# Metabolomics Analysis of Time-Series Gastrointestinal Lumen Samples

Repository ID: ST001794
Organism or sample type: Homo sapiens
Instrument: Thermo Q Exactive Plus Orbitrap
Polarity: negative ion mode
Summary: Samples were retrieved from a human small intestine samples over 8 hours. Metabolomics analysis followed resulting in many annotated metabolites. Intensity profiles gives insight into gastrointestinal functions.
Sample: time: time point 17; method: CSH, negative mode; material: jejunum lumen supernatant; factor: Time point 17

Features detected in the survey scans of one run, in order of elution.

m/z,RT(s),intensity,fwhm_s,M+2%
344.9780,708,5.6e5,9,-
141.0517,708,5.5e5,28,-
143.0196,708,5.3e5,40,-
126.0908,708,4.1e5,9,-
372.2741,708,3.1e5,6,-
256.0821,708,3.1e5,8,-
357.2822,708,2.0e5,2,-
239.1253,708,2.0e5,3,-
290.1752,708,2.0e5,5,-
330.9625,708,1.9e5,7,-
188.9702,708,1.6e5,5,-
232.1693,708,1.4e5,4,-
258.0785,708,9.4e4,7,-
356.2793,709,3.2e5,5,-
194.9874,709,2.7e5,13,-
225.1097,709,2.5e5,6,-
352.9767,709,1.7e5,6,-
238.9675,709,9.3e4,6,-
287.1967,709,9.3e4,7,-
185.0415,709,8.4e4,6,-
141.0473,709,2.8e5,9,-
383.1734,709,2.7e5,9,-
209.0658,709,1.6e5,5,-
821.6398,709,1.6e5,6,-
144.1095,709,9.9e4,5,-
282.2510,709,8.1e4,15,-
298.1290,710,6.5e5,9,-
465.3239,710,4.6e5,9,-
274.1804,710,2.7e5,5,-
363.2561,710,2.6e5,7,-
174.9527,710,2.4e5,9,-
389.2897,710,2.4e5,3,-
578.4152,710,2.3e5,5,-
778.5937,710,1.7e5,9,-
214.0804,710,9.2e5,3,-
619.4601,710,4.2e5,9,-
405.3026,710,2.6e5,7,-
412.9653,710,2.2e5,4,-
185.0457,710,2.0e5,2,-
167.0349,710,7.7e4,6,-
365.2660,711,3.0e5,8,-
933.7234,711,2.7e5,4,-
172.0964,711,2.2e5,2,-
375.1776,711,1.5e5,8,-
146.0232,711,8.7e4,21,-
155.9455,711,7.9e4,11,-
583.3508,711,7.6e4,3,-
331.2662,711,7.5e5,17,-
577.4128,711,5.2e5,9,-
819.6374,711,4.6e5,10,-
891.6765,711,3.2e5,3,-
1002.8064,711,3.1e5,6,-
379.2788,711,2.1e5,2,-
445.3524,711,1.8e5,7,-
1073.8428,711,1.8e5,1,-
157.0104,711,1.7e5,7,-
558.3262,711,9.9e4,2,-
126.3435,711,9.5e4,13,-
312.1711,711,8.4e4,7,-
213.0148,711,8.0e4,5,-
469.2642,712,3.2e5,18,-
210.0584,712,3.0e5,62,-
450.3136,712,3.0e5,2,-
705.5514,712,2.4e5,5,-
314.9268,712,2.0e5,5,-
492.3608,712,4.5e5,15,-
379.2670,712,3.6e5,20,-
116.9269,712,1.5e5,3,-
132.0551,712,8.2e4,8,-
777.5905,712,2.9e5,5,-
426.9322,712,1.6e5,6,-
977.7597,712,9.2e4,4,-
387.0617,713,2.7e5,3,-
141.0102,713,2.4e5,2,-
414.9974,713,1.4e5,6,-
416.9525,713,8.9e4,18,-
322.9477,713,7.5e4,5,-
211.2263,713,2.9e5,3,-
212.9263,713,2.8e5,4,-
427.0171,713,2.3e5,3,-
176.9823,713,1.9e5,2,-
344.9291,713,1.5e5,9,-
316.9838,713,1.1e5,11,-
439.2824,714,2.8e5,19,-
135.0343,714,2.3e5,3,-
429.0127,714,1.6e5,4,-
440.9478,714,1.5e5,5,-
213.1342,714,1.3e5,11,-
396.9295,714,7.8e4,10,-
1001.8039,715,3.4e5,8,-
409.2435,715,1.8e5,4,-
1003.8077,715,1.5e5,7,-
276.9421,715,2.1e5,5,-
306.9545,716,1.4e5,3,-
125.0416,716,1.3e5,2,-
135.0343,716,2.4e5,2,-
192.9572,716,2.1e5,6,-
240.9446,717,8.3e4,3,-
481.3291,717,4.8e5,31,-
141.0217,717,2.5e5,7,-
